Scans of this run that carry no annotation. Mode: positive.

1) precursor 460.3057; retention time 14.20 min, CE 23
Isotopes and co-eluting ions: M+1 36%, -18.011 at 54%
53.000   66;
88.066   60;
88.955   69;
94.056   58;
100.032   56;
179.035   58;
207.237   56;
212.806   63;
240.896   64;
460.306   100

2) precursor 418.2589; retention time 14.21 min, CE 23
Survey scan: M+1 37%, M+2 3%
56.037   95;
62.990   99;
67.004   99;
167.104   100;
205.824   93;
318.175   84

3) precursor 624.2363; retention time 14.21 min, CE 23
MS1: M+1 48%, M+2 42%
131.046   64;
221.084   56;
239.094   100;
284.331   67;
294.099   72;
314.372   58;
344.897   57;
446.860   66;
546.827   58;
600.000   73

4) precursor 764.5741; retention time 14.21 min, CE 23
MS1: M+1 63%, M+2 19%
85.101   4;
102.128   100;
132.029   5;
159.891   4;
182.112   4;
498.706   4;
556.592   5;
607.394   14;
663.455   18;
718.858   4

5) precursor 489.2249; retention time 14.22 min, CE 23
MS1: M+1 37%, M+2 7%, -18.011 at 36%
60.026   1;
121.001   1;
208.935   1;
377.187   1;
423.486   1;
433.250   3;
434.525   1;
489.225   100

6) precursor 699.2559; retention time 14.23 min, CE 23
102.128   100;
161.960   8;
221.084   16;
239.094   10;
295.104   13;
369.123   11;
370.124   9;
509.457   20;
537.489   18;
643.591   9

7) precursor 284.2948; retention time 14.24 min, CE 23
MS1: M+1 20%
284.295   100

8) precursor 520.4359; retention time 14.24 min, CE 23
124.101   83;
132.111   77;
169.964   67;
195.967   66;
300.064   100;
300.891   63;
396.912   77;
404.205   63;
460.943   76

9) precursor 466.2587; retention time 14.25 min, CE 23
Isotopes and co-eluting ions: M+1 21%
72.970   46;
76.997   48;
95.006   40;
247.855   51;
381.168   100;
444.828   47;
450.036   51

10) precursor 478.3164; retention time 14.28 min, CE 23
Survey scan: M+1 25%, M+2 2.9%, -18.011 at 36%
55.911   83;
60.013   83;
91.862   96;
201.891   84;
362.317   100;
385.979   98

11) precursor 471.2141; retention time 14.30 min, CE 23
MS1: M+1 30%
99.992   3;
124.936   3;
206.090   3;
214.030   3;
218.890   3;
219.123   3;
232.015   3;
297.866   3;
405.320   5;
471.214   100

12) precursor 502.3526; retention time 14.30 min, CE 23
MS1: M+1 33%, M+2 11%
83.880   28;
149.045   40;
159.882   35;
186.828   30;
206.115   31;
281.051   41;
299.061   100;
332.805   38

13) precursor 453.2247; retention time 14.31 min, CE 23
57.070   4;
81.070   7;
89.060   4;
95.085   5;
155.143   7;
217.262   3;
311.250   3;
453.224   100

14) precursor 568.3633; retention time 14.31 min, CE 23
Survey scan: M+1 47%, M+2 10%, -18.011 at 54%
74.107   31;
304.314   25;
307.899   24;
375.773   29;
483.272   100

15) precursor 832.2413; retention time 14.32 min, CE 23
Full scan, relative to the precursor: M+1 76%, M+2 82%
221.085   16;
239.095   16;
281.052   12;
295.103   7;
299.062   35;
355.070   100;
359.029   8;
415.035   17;
429.089   10;
503.108   12

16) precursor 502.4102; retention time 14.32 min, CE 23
85.044   28;
160.152   35;
202.066   55;
215.057   27;
281.051   46;
299.063   100;
299.097   30;
353.863   27;
374.385   27;
415.037   96

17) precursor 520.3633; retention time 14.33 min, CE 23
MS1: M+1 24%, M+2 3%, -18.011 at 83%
88.032   81;
128.965   80;
141.065   82;
248.724   100;
359.893   88

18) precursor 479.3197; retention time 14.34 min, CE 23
74.072   84;
120.859   100;
421.158   85;
457.249   79;
470.478   83

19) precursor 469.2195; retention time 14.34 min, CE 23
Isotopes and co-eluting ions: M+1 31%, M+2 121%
81.043   3;
104.983   3;
270.023   3;
283.325   3;
445.010   3;
469.220   100

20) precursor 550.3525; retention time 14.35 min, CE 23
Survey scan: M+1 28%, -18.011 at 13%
71.934   91;
90.928   86;
108.912   80;
117.959   87;
137.062   82;
211.262   82;
308.083   87;
352.676   100;
430.038   87;
514.084   79

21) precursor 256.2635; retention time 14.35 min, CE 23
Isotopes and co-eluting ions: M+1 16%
256.185   1;
256.263   100

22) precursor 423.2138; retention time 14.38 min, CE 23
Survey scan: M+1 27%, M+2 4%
89.060   2;
107.866   1;
133.086   2;
229.842   1;
423.214   100

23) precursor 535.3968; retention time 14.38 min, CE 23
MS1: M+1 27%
104.038   1;
207.197   1;
267.211   1;
281.052   1;
299.062   4;
343.357   1;
423.794   1;
490.211   1;
503.106   2;
535.397   100

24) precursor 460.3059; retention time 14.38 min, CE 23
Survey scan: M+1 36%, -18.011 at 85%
68.456   69;
87.964   77;
88.775   67;
125.697   100;
126.730   68;
159.878   70;
167.463   68;
214.348   76;
309.387   69;
352.051   69

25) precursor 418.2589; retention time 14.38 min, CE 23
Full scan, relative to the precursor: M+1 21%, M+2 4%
76.974   100;
136.917   81;
270.931   94;
281.265   95;
393.266   87

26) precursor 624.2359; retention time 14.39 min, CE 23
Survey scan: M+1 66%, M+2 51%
194.900   42;
197.836   43;
202.089   80;
221.085   64;
239.095   100;
321.693   48

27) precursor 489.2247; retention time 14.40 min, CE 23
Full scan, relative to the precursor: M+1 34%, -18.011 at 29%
52.005   1;
83.963   1;
110.033   1;
112.100   1;
186.082   1;
377.187   2;
433.249   2;
489.225   100

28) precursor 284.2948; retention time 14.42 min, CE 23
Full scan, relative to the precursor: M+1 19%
284.295   100

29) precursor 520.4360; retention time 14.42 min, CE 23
90.045   94;
113.099   97;
123.152   94;
143.991   83;
172.969   85;
182.791   99;
185.191   85;
434.164   85;
467.306   92;
514.190   100

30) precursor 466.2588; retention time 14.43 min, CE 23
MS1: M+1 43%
62.980   52;
126.078   49;
134.022   52;
246.816   48;
381.165   100

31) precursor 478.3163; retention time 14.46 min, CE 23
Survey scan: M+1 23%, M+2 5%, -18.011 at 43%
75.980   95;
142.982   98;
205.773   99;
214.139   94;
334.825   93;
373.324   100;
383.422   94;
415.142   93;
439.393   98;
470.926   96

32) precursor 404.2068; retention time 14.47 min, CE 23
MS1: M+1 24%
64.013   74;
95.874   63;
283.726   72;
404.210   100

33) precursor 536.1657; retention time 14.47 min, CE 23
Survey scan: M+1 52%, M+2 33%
162.159   17;
252.955   20;
281.052   42;
299.062   100;
415.037   47;
421.729   16;
503.108   20;
516.359   18

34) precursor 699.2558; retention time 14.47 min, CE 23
102.128   100;
255.853   11;
295.103   17;
397.332   12;
453.392   12;
509.456   22;
510.462   13;
537.488   24;
586.351   11;
679.393   11

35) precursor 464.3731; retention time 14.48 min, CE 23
66.000   92;
130.968   89;
278.944   96;
341.937   100

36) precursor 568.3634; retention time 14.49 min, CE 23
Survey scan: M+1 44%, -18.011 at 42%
93.869   27;
100.014   24;
127.026   22;
159.186   22;
483.271   100

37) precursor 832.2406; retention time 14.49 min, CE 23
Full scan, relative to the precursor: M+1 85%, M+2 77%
167.056   6;
221.085   14;
239.096   11;
281.052   15;
299.062   36;
355.070   100;
359.029   12;
415.036   17;
429.089   15;
503.109   9

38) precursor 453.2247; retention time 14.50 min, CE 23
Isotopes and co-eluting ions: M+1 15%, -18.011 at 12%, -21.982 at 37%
53.063   4;
71.085   6;
146.177   4;
155.143   7;
183.175   6;
208.910   4;
261.834   4;
315.777   4;
325.723   4;
453.224   100

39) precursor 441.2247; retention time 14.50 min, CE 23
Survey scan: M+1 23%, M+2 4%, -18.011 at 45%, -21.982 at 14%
441.191   5;
441.225   100;
441.292   9

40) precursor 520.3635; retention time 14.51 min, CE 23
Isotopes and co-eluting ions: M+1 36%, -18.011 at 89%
56.890   88;
128.902   80;
167.056   100;
265.331   70;
279.342   70;
343.364   76

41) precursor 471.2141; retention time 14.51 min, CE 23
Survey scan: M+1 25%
60.944   3;
164.203   3;
178.215   3;
237.134   4;
292.158   3;
471.214   100

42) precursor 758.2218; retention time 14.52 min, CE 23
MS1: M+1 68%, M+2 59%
184.073   29;
221.085   16;
239.095   14;
281.051   34;
299.062   100;
355.070   44;
359.028   36;
415.037   40;
429.089   59;
503.107   51

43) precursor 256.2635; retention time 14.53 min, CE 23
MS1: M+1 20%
256.186   1;
256.263   100

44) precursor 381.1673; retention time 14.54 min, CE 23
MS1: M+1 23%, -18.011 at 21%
380.352   2;
381.167   100;
381.297   7;
381.355   3

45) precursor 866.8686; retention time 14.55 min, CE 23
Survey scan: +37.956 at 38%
102.128   100;
145.153   23;
209.003   26;
226.048   24;
227.793   25;
271.106   26;
278.180   26;
336.250   26;
517.926   25;
592.534   31

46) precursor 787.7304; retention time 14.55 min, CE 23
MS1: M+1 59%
108.071   4;
176.828   3;
184.074   8;
279.873   4;
297.844   3;
419.386   22;
484.218   4;
521.931   4;
748.622   4;
787.733   100

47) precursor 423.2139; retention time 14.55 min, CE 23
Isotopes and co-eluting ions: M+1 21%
52.953   1;
76.873   1;
89.060   2;
124.886   1;
192.065   1;
229.215   1;
240.072   1;
346.410   1;
419.770   1;
423.214   100

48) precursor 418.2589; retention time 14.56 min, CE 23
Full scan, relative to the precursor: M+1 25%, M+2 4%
61.955   100;
180.889   86

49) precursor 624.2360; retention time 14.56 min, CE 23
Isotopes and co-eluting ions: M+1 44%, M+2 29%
127.020   59;
128.129   63;
193.223   68;
239.095   100;
295.357   73;
369.120   67;
423.236   79;
457.332   73

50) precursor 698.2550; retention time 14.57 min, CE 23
102.128   100;
221.085   58;
225.043   26;
239.095   51;
295.104   38;
299.063   24;
369.123   38;
397.332   26;
509.456   53;
537.487   38

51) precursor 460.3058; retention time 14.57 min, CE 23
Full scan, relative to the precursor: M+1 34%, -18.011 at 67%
122.943   95;
124.915   100;
137.112   91

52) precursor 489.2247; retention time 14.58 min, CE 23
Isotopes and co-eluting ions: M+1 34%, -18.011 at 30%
70.938   1;
90.890   1;
110.949   1;
143.004   1;
158.118   1;
159.999   1;
377.188   2;
400.987   1;
433.250   2;
489.225   100

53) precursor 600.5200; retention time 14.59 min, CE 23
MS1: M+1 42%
100.076   74;
171.174   95;
182.068   100;
243.929   92;
310.843   88;
336.360   92;
452.438   86

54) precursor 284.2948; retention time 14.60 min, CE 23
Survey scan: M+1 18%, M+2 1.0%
284.295   100

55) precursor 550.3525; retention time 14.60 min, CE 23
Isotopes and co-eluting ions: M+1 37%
69.034   95;
201.082   90;
413.941   100

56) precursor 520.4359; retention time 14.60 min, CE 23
150.007   72;
299.062   100;
406.808   66;
496.750   80

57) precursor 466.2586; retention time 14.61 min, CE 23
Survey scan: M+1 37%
86.106   47;
95.118   46;
107.967   77;
142.177   52;
277.215   53;
280.842   50;
381.168   100;
442.299   48;
451.326   49

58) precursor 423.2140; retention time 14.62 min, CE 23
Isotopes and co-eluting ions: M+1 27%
53.427   95;
66.054   82;
86.856   100;
103.254   88;
103.755   89;
104.551   88;
111.938   83;
155.661   96;
184.277   93;
275.193   88

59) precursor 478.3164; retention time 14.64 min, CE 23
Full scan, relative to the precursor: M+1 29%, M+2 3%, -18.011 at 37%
66.056   53;
124.047   50;
202.066   100;
422.120   59

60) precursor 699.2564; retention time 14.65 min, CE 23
102.128   100;
221.084   12;
239.096   15;
370.125   12;
397.331   14;
453.395   20;
481.426   17;
509.457   24;
537.485   24;
643.590   12

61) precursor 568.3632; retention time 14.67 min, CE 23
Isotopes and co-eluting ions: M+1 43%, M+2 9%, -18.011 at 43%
131.174   22;
225.910   24;
226.116   25;
291.044   26;
483.272   100

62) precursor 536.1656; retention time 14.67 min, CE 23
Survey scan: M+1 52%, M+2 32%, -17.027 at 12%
144.179   25;
185.991   30;
281.051   32;
299.062   100;
339.279   23;
359.029   27;
374.766   28;
415.036   53;
461.843   25;
503.108   69

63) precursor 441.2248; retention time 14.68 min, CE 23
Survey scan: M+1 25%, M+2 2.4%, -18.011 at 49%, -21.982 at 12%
320.107   1;
441.225   100

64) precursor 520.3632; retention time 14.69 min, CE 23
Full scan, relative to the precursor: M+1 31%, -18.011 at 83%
78.031   94;
99.089   92;
183.119   100;
344.705   98

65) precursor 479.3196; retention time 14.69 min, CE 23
59.015   80;
129.151   92;
140.926   84;
171.167   100;
206.193   85;
234.014   92;
241.282   87;
272.941   97

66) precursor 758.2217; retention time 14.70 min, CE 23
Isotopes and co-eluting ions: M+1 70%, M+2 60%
221.084   19;
239.095   19;
281.051   34;
299.062   100;
341.017   16;
355.070   48;
359.029   37;
415.037   39;
429.089   63;
503.108   58

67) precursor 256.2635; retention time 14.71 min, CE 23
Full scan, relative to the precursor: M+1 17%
256.186   1;
256.263   100

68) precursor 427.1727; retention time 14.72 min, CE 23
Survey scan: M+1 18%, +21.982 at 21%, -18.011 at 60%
57.070   2;
73.005   2;
74.972   2;
81.070   2;
87.003   2;
251.248   2;
329.918   2;
349.210   2;
404.162   2;
427.172   100

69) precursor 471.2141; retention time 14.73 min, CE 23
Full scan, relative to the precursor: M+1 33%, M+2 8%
84.955   3;
237.134   4;
405.321   4;
471.214   100

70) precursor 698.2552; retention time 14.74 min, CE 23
102.128   100;
221.084   16;
239.095   31;
293.336   13;
295.103   30;
369.123   32;
453.394   15;
481.423   16;
509.456   35;
537.487   24

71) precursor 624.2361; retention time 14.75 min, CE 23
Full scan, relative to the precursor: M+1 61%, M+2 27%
179.189   57;
226.822   50;
295.104   100;
369.122   70;
404.779   54;
483.697   60;
540.096   54

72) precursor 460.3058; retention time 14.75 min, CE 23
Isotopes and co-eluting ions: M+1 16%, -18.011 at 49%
51.995   100;
129.017   100;
207.761   94;
392.766   85;
446.495   78

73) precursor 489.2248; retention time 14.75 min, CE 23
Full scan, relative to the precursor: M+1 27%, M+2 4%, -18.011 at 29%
109.041   1;
114.903   1;
294.229   1;
377.187   2;
418.997   1;
433.250   2;
489.225   100

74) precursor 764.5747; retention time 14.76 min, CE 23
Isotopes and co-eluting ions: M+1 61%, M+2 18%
102.128   100;
120.086   4;
154.003   4;
261.914   4;
595.188   4;
607.392   12;
663.455   19;
708.312   6

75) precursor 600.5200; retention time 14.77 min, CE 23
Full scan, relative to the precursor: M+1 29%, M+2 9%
70.022   65;
101.979   90;
106.928   100;
133.086   85;
178.932   94;
220.976   70;
415.254   83;
466.316   78

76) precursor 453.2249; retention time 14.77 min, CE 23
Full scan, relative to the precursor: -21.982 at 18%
54.020   3;
81.070   8;
89.060   4;
95.086   5;
133.086   5;
155.143   3;
286.100   3;
453.224   100

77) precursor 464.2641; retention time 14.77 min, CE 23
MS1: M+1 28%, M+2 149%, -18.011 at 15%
51.492   87;
51.832   85;
65.270   89;
69.910   86;
83.764   74;
85.922   75;
102.767   100;
118.451   81;
160.756   80;
368.789   85

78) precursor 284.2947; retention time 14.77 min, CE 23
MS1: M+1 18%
284.295   100

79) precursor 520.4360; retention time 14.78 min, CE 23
70.509   99;
72.026   86;
97.396   92;
118.174   86;
142.404   88;
145.320   100;
185.382   83;
250.653   92;
379.335   96

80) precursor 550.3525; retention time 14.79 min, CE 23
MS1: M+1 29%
80.712   100;
93.367   94;
102.447   93;
104.243   80;
110.786   77;
197.164   84;
238.362   84

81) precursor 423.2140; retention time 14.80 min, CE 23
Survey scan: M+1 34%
71.086   1;
89.060   2;
92.898   1;
105.063   1;
133.086   2;
252.180   1;
325.277   1;
365.979   1;
400.134   1;
423.214   100

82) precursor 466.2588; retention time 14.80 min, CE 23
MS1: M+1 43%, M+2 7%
74.012   92;
172.133   93;
196.874   86;
252.224   100;
377.808   98

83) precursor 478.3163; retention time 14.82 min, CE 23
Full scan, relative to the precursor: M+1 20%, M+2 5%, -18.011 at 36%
78.053   85;
123.980   100;
200.097   87;
459.900   87

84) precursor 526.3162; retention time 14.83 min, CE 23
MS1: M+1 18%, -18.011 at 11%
89.060   23;
154.806   15;
177.112   17;
240.217   21;
247.902   17;
327.203   56;
330.839   18;
362.872   16;
441.226   100;
514.761   23

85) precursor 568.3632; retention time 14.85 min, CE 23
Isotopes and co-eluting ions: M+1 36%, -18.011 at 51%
179.994   46;
182.779   35;
366.066   41;
469.431   47;
483.272   100

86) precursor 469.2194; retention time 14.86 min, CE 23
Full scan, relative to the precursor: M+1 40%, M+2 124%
68.951   3;
71.057   3;
76.997   3;
106.140   4;
120.927   4;
263.823   3;
268.705   3;
393.281   3;
420.040   3;
469.219   100

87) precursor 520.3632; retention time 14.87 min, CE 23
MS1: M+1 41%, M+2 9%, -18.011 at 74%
92.111   99;
139.956   92;
171.162   95;
295.338   100;
309.338   96;
349.699   92;
515.744   100

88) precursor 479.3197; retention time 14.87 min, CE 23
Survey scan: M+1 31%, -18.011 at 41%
58.996   79;
115.857   79;
116.837   84;
128.161   83;
131.911   82;
164.856   83;
225.036   100;
275.836   83;
416.240   80;
421.161   93

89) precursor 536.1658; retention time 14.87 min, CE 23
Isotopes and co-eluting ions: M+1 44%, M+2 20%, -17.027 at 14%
101.127   22;
166.033   23;
281.052   41;
299.062   100;
307.239   23;
342.069   23;
415.036   81;
439.724   22;
503.108   54

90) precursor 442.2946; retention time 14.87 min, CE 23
75.098   14;
214.034   14;
216.048   15;
442.299   100

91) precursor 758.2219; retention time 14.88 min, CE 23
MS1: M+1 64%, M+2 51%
221.084   15;
239.095   13;
281.051   41;
299.062   100;
341.019   12;
355.070   42;
359.029   28;
415.036   42;
429.088   66;
503.107   54

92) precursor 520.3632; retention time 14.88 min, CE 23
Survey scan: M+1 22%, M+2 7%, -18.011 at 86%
59.996   75;
66.037   82;
103.947   100;
136.936   84;
440.713   81

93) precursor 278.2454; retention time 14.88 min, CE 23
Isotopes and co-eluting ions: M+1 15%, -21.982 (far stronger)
126.967   12;
149.023   26;
243.068   12;
278.245   100

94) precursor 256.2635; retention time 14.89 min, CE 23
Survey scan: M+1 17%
256.186   1;
256.263   100

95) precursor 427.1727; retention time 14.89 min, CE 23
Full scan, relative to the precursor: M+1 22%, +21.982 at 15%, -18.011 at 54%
93.933   1;
95.086   2;
131.088   1;
131.972   1;
145.138   2;
162.053   2;
187.134   2;
307.033   2;
427.173   100

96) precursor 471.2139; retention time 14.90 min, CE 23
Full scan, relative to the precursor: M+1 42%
75.948   2;
135.013   3;
156.049   3;
162.811   3;
270.162   2;
471.214   100

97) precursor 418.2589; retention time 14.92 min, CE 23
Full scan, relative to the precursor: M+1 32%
81.900   83;
150.146   88;
214.951   90;
261.865   100;
305.336   92

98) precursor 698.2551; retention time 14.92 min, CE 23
102.128   100;
221.085   23;
239.097   31;
295.103   48;
299.062   19;
369.121   42;
481.424   23;
505.812   17;
509.456   27;
537.488   27

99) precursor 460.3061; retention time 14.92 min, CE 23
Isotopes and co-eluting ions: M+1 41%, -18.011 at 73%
76.692   93;
120.100   86;
143.019   88;
170.441   100;
193.379   96;
415.158   91

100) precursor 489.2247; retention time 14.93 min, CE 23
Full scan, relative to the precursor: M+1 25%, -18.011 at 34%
63.998   1;
118.054   1;
208.873   1;
320.388   1;
335.799   1;
377.190   2;
400.987   1;
419.141   1;
433.251   1;
489.225   100

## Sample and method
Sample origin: Homo sapiens
Acquired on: Thermo Orbitrap Exploris 240
Run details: time: 48 hours post infection; material: cultured fibroblast cells; treatment: mock infection; strain: HFF-hTERT fibroblasts; sample source: Primary human fibroblast cells (HFF)
Dataset: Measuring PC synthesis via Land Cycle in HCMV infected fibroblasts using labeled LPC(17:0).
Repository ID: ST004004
